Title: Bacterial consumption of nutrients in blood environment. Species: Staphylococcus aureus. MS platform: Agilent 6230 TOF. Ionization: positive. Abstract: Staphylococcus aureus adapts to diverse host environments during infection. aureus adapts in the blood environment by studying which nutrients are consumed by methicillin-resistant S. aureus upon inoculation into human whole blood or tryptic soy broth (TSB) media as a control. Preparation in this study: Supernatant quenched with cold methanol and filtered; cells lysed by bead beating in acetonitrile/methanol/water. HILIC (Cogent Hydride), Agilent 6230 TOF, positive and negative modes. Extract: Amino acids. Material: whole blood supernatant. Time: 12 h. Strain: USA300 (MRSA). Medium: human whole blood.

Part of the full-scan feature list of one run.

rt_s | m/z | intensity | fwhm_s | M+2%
119 | 119.069 | 8.9e6 | 6 | -
119 | 102.054 | 2.4e6 | 6 | -
119 | 107.069 | 1.2e5 | 6 | -
119 | 149.080 | 1.0e5 | 6 | -
119 | 177.112 | 8.4e4 | 6 | -
119 | 135.064 | 7.1e4 | 6 | -
119 | 179.081 | 4.9e4 | 6 | -
119 | 496.277 | 4.4e4 | 5 | -
119 | 133.085 | 4.2e4 | 6 | -
121 | 76.065 | 5.8e5 | 6 | -
121 | 367.229 | 1.6e5 | 6 | -
121 | 162.066 | 1.2e5 | 6 | -
121 | 353.213 | 7.0e4 | 6 | -
121 | 397.202 | 5.0e4 | 6 | -
121 | 484.248 | 4.2e4 | 6 | -
122 | 409.175 | 1.3e5 | 6 | -
126 | 273.087 | 9.0e5 | 6 | -
126 | 334.085 | 2.2e5 | 8 | 6
126 | 217.102 | 5.0e4 | 4 | -
127 | 197.105 | 5.3e4 | 5 | -
129 | 395.083 | 6.6e4 | 11 | -
130 | 139.078 | 5.6e4 | 6 | -
131 | 100.076 | 2.7e6 | 8 | -
131 | 158.120 | 5.0e5 | 7 | -
131 | 141.102 | 3.0e5 | 7 | -
131 | 199.147 | 2.5e5 | 6 | -
132 | 198.050 | 2.0e5 | 12 | -
132 | 215.071 | 1.0e5 | 12 | -
132 | 160.133 | 9.6e4 | 9 | -
132 | 146.116 | 6.1e4 | 97 | -
132 | 140.011 | 4.7e4 | 12 | -
132 | 539.212 | 4.3e4 | 12 | -
133 | 157.027 | 6.4e5 | 12 | -
133 | 98.984 | 4.3e5 | 12 | -
133 | 409.187 | 1.9e5 | 14 | 19
133 | 353.124 | 1.8e5 | 11 | 19
133 | 159.039 | 7.0e4 | 9 | -
133 | 466.115 | 4.8e4 | 105 | 58
133 | 212.107 | 4.6e4 | 6 | -
133 | 171.043 | 4.5e4 | 10 | -
134 | 496.288 | 4.9e4 | 10 | 11
135 | 397.214 | 4.7e4 | 9 | -
138 | 179.091 | 7.6e4 | 19 | -
138 | 159.035 | 5.8e4 | 5 | -
139 | 137.046 | 3.6e6 | 8 | -
139 | 273.088 | 1.6e6 | 8 | 1
139 | 178.074 | 5.3e5 | 8 | -
139 | 195.090 | 4.9e5 | 8 | -
139 | 183.090 | 9.0e4 | 10 | -
139 | 197.106 | 8.8e4 | 9 | -
139 | 266.201 | 8.5e4 | 7 | -
139 | 210.137 | 8.0e4 | 7 | -
139 | 295.070 | 5.0e4 | 7 | -
142 | 262.064 | 9.8e4 | 6 | -
144 | 153.067 | 8.9e4 | 8 | -
145 | 126.022 | 1.7e5 | 10 | -
145 | 251.040 | 9.2e4 | 7 | 11
145 | 167.050 | 7.1e4 | 10 | -
145 | 79.021 | 5.5e4 | 9 | -
146 | 184.067 | 5.6e4 | 9 | -
148 | 212.106 | 9.7e4 | 9 | -
148 | 133.092 | 7.0e4 | 41 | -
148 | 89.062 | 6.7e4 | 100 | -
148 | 147.104 | 5.7e4 | 108 | -
149 | 102.088 | 3.0e5 | 82 | -
149 | 88.076 | 1.9e5 | 103 | -
151 | 59.056 | 4.1e6 | 191 | -
151 | 117.093 | 2.4e6 | 105 | -
151 | 119.099 | 7.1e5 | 79 | -
151 | 84.081 | 1.8e5 | 96 | -
151 | 75.044 | 9.6e4 | 97 | -
152 | 282.282 | 9.7e4 | 100 | -
153 | 129.102 | 7.1e4 | 107 | -
154 | 143.118 | 7.4e4 | 102 | -
155 | 158.155 | 7.9e4 | 89 | -
156 | 122.092 | 1.6e5 | 40 | -
157 | 482.320 | 7.8e4 | 14 | -
159 | 162.079 | 1.5e5 | 201 | -
160 | 153.067 | 1.1e5 | 8 | -
160 | 79.021 | 6.9e4 | 8 | -
160 | 199.110 | 4.8e4 | 26 | -
160 | 216.100 | 4.3e4 | 17 | -
161 | 133.088 | 6.2e4 | 12 | -
163 | 126.022 | 2.0e5 | 12 | 5
163 | 251.040 | 1.3e5 | 9 | 10
163 | 167.051 | 8.8e4 | 11 | -
163 | 378.197 | 6.6e4 | 81 | -
163 | 184.066 | 6.4e4 | 12 | -
170 | 133.092 | 6.0e4 | 23 | -
171 | 394.356 | 4.2e4 | 196 | -
173 | 60.045 | 1.0e7 | 97 | -
173 | 118.086 | 4.9e6 | 96 | -
173 | 101.071 | 1.6e6 | 101 | -
173 | 120.102 | 2.3e5 | 94 | -
173 | 338.345 | 1.9e5 | 101 | 5
173 | 106.086 | 1.2e5 | 104 | -
173 | 144.049 | 4.7e4 | 14 | -
173 | 438.302 | 4.5e4 | 10 | -
176 | 148.098 | 7.2e4 | 97 | -
176 | 134.082 | 4.5e4 | 97 | -
